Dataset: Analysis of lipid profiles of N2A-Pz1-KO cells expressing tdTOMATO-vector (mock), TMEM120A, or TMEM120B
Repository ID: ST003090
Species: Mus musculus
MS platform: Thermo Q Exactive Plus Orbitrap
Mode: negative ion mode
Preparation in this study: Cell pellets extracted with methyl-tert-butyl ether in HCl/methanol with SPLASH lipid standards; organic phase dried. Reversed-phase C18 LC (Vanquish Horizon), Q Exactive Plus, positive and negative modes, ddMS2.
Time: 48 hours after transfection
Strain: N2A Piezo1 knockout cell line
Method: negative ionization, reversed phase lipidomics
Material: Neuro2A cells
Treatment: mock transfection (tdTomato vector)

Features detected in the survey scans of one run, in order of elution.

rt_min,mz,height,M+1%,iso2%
11.42,370.278,7.6e4,-,-
11.43,388.253,3.3e5,-,-
11.43,430.871,2.7e5,-,-
11.43,221.023,2.7e5,-,-
11.43,340.210,2.4e5,-,-
11.43,535.472,2.2e5,-,-
11.43,812.682,1.7e5,-,-
11.43,405.223,1.4e5,-,-
11.43,894.686,1.3e5,-,-
11.43,393.277,2.6e5,-,-
11.43,255.187,2.4e5,-,-
11.43,433.256,2.3e5,-,-
11.43,583.245,2.2e5,-,-
11.43,319.257,1.9e5,-,-
11.43,255.492,1.5e5,-,-
11.43,277.180,1.4e5,-,-
11.43,429.268,1.3e5,-,-
11.43,211.098,1.2e5,-,-
11.43,213.186,1.1e5,-,-
11.44,258.240,3.0e5,-,-
11.44,323.220,2.8e5,-,-
11.44,353.217,2.0e5,-,-
11.44,238.038,1.6e5,-,-
11.44,385.257,1.2e5,-,-
11.44,255.120,1.2e5,-,-
11.45,359.265,3.0e5,-,-
11.45,975.687,1.8e5,-,-
11.45,402.308,1.1e5,-,-
11.46,255.189,3.3e5,-,-
11.46,318.249,2.2e5,-,-
11.46,893.683,2.2e5,-,-
11.46,256.107,1.2e5,-,-
11.46,419.328,1.1e5,-,-
11.46,359.297,1.1e5,-,-
11.46,465.307,8.2e4,-,-
11.47,395.228,3.3e5,-,-
11.47,535.461,1.9e5,-,-
11.47,403.304,1.9e5,-,-
11.48,661.439,2.3e5,-,-
11.48,333.245,1.9e5,-,-
11.48,617.363,1.6e5,-,-
11.48,435.213,1.5e5,-,-
11.48,422.213,1.4e5,-,-
11.48,377.269,1.3e5,-,-
11.48,374.276,1.1e5,-,-
11.49,779.466,2.6e5,31,-
11.49,399.251,2.6e5,28,-
11.49,840.500,2.4e5,-,-
11.49,233.081,9.1e4,-,-
11.50,339.243,2.3e5,-,-
11.50,401.338,2.1e5,-,-
11.50,481.254,1.4e5,-,-
11.50,477.197,1.3e5,-,-
11.50,680.452,1.3e5,-,-
11.50,409.243,1.1e5,-,-
11.50,498.970,1.1e5,-,-
11.50,232.085,9.2e4,-,-
11.50,208.991,5.9e4,-,-
11.50,375.273,2.2e5,-,-
11.50,662.441,1.2e5,-,-
11.51,250.145,1.2e5,-,-
11.51,341.250,1.1e5,-,-
11.51,432.867,1.0e5,-,-
11.53,415.354,3.1e5,33,-
11.53,312.172,1.3e5,-,-
11.54,252.998,8.2e4,-,-
11.54,385.235,7.1e4,-,-
11.55,768.542,9.8e4,-,-
11.56,443.338,2.9e5,-,-
11.56,723.477,2.0e5,-,-
11.56,764.474,1.6e5,-,-
11.56,805.482,1.3e5,-,-
11.56,384.261,5.2e4,-,-
11.56,639.557,1.7e5,-,-
11.57,351.186,3.3e5,-,-
11.57,410.276,2.1e5,-,-
11.57,353.183,1.9e5,-,-
11.57,239.129,9.3e4,-,-
11.57,588.507,8.3e4,-,-
11.57,457.276,8.0e4,-,-
11.57,469.255,7.4e4,-,-
11.58,287.286,2.5e5,-,-
11.58,284.256,1.6e5,-,-
11.58,401.236,1.3e5,-,-
11.58,281.299,1.1e5,-,-
11.58,350.310,1.1e5,-,-
11.58,426.270,1.1e5,-,-
11.58,863.712,1.1e5,-,-
11.58,318.228,9.3e4,-,-
11.58,389.269,8.8e4,-,-
11.58,311.455,8.2e4,-,-
11.58,642.375,8.1e4,-,-
11.58,562.492,7.8e4,-,-
11.58,449.348,7.4e4,-,-
11.59,379.225,2.2e5,-,-
11.59,307.255,1.6e5,-,-
11.59,232.975,1.1e5,-,-
11.59,444.341,8.2e4,-,-
11.59,439.237,7.1e4,-,-
11.60,587.504,2.2e5,-,-
11.60,319.222,1.7e5,-,-
11.60,429.320,1.6e5,-,-
11.60,561.375,1.5e5,-,-
11.60,475.030,4.5e4,-,-
11.61,359.260,2.5e5,-,-
11.61,327.254,2.2e5,-,-
11.61,401.289,1.7e5,-,-
11.61,496.437,1.5e5,-,-
11.61,609.486,1.4e5,-,-
11.61,371.328,1.4e5,-,-
11.61,570.548,1.2e5,-,-
11.61,448.229,1.2e5,-,-
11.61,345.281,1.1e5,-,-
11.61,328.257,1.1e5,-,-
11.61,282.101,7.9e4,-,-
11.61,717.472,7.8e4,-,-
11.61,836.569,7.8e4,-,-
11.61,400.292,7.4e4,-,-
11.61,447.260,6.6e4,-,-
11.62,403.285,1.9e5,-,-
11.62,724.481,9.1e4,-,-
11.62,423.207,7.4e4,-,-
11.62,467.244,5.1e4,-,-
11.62,385.280,3.3e5,-,-
11.62,749.495,2.6e5,43,-
11.62,355.264,2.5e5,37,-
11.62,349.236,2.0e5,-,-
11.62,370.295,1.7e5,-,-
11.62,429.370,1.6e5,-,-
11.62,419.283,1.5e5,-,-
11.62,428.324,8.5e4,-,-
11.62,461.228,7.2e4,-,-
11.62,255.364,6.4e4,-,-
11.62,235.022,6.1e4,-,-
11.63,339.207,2.4e5,-,-
11.63,281.197,1.4e5,-,-
11.63,655.421,1.4e5,-,-
11.63,335.259,1.2e5,-,-
11.63,414.270,9.6e4,-,-
11.63,455.316,9.5e4,-,-
11.63,260.045,8.6e4,-,-
11.63,352.189,8.3e4,-,-
11.64,421.210,1.5e5,-,-
11.64,341.204,1.3e5,-,-
11.64,435.259,1.2e5,-,-
11.64,431.239,1.1e5,-,-
11.64,971.731,1.0e5,-,-
11.64,238.037,7.6e4,-,-
11.64,417.358,7.2e4,-,-
11.64,508.273,6.6e4,-,-
11.64,957.523,6.2e4,-,-
11.64,232.085,5.9e4,-,-
11.64,426.289,5.6e4,-,-
11.64,427.321,4.9e4,-,-
11.65,346.265,1.7e5,-,-
11.65,344.265,1.5e5,-,-
11.65,454.320,8.9e4,-,-
11.65,327.290,7.8e4,-,-
11.65,394.317,7.7e4,-,-
11.65,837.281,6.8e4,-,-
11.65,530.232,6.2e4,-,-
11.66,668.492,2.6e5,-,-
11.66,673.600,1.1e5,-,-
11.66,589.273,9.2e4,-,-
11.66,454.338,8.4e4,-,-
11.66,613.520,8.2e4,-,-
11.66,221.047,4.3e4,-,-
11.67,375.292,1.5e5,-,-
11.67,389.278,1.4e5,-,-
11.67,492.345,1.1e5,-,-
11.67,444.341,9.7e4,-,-
11.67,415.265,8.2e4,-,-
11.67,430.373,6.1e4,-,-
11.67,486.897,5.5e4,-,-
11.68,227.054,2.8e5,-,-
11.68,463.364,1.0e5,-,-
11.68,456.280,8.1e4,-,-
11.68,352.224,7.1e4,-,-
11.68,610.264,6.8e4,-,-
11.68,457.370,5.8e4,-,-
11.68,281.119,4.4e4,-,-
11.69,366.226,2.9e5,-,-
11.69,834.305,2.8e5,35,-
11.69,421.243,2.8e5,-,-
11.69,413.267,2.3e5,-,-
11.69,507.270,2.0e5,-,-
11.69,831.497,1.1e5,-,-
11.69,496.972,9.4e4,-,-
11.69,503.213,7.2e4,-,-
11.69,374.296,5.1e4,-,-
11.69,597.527,5.1e4,-,-
11.69,207.031,4.8e4,-,-
11.69,281.400,2.2e5,-,-
11.69,437.289,1.8e5,23,-
11.69,201.025,1.6e5,-,-
11.69,467.006,1.1e5,-,-
11.69,455.332,9.3e4,-,-
11.69,539.395,9.0e4,-,-
11.69,811.555,8.7e4,-,-
11.69,494.361,5.8e4,-,-
